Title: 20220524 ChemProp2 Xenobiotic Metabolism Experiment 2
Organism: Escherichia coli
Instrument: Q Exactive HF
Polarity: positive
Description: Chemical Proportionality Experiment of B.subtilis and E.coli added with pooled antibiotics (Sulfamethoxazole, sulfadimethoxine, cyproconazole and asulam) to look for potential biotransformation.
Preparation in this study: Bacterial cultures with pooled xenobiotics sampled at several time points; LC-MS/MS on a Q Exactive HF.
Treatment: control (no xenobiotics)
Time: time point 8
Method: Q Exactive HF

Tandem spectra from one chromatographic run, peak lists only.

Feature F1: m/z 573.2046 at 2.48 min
301.0855 100
329.0812 54
319.0959 49
347.0890 16
283.0739 9
224.9186 8
437.9897 5
565.7929 5

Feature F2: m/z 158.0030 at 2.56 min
125.0026 100
97.0080 37
106.9922 21
78.9975 9
72.0813 5

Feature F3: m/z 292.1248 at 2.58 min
70.0406 100
125.0157 24
292.1241 24
74.0969 7
224.9144 5

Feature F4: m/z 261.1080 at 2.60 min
167.0637 100
261.1048 78
70.0657 13
136.0757 13
107.0494 5

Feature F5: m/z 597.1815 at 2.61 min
343.0765 100
353.0610 12
569.1862 11
217.8250 7
371.0717 5

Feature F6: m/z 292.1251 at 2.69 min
70.0406 100
292.1242 41
125.0155 21
148.1844 4
174.9014 4
224.9193 4

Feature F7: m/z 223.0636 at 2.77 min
223.0650 100
91.0577 88
125.1087 74
130.0646 69
74.9676 65
71.0910 61

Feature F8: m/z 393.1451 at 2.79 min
393.1449 100
220.0486 19
375.1358 10
88.0313 6
58.0521 6
199.0346 6
96.1140 5

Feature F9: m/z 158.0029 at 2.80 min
125.0026 100
97.0079 36
106.9922 21
78.9975 9
148.0182 4
72.0814 4

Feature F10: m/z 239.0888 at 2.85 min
239.0910 100
221.8761 18
73.0475 10
90.9708 9
108.8421 8
101.0586 8
154.1486 8

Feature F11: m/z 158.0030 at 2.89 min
125.0027 100
97.0080 37
106.9923 20
78.9976 9
72.0813 5
148.0184 4

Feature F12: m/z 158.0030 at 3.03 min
125.0026 100
97.0079 35
106.9922 22
78.9976 8
72.0812 4
113.0599 4
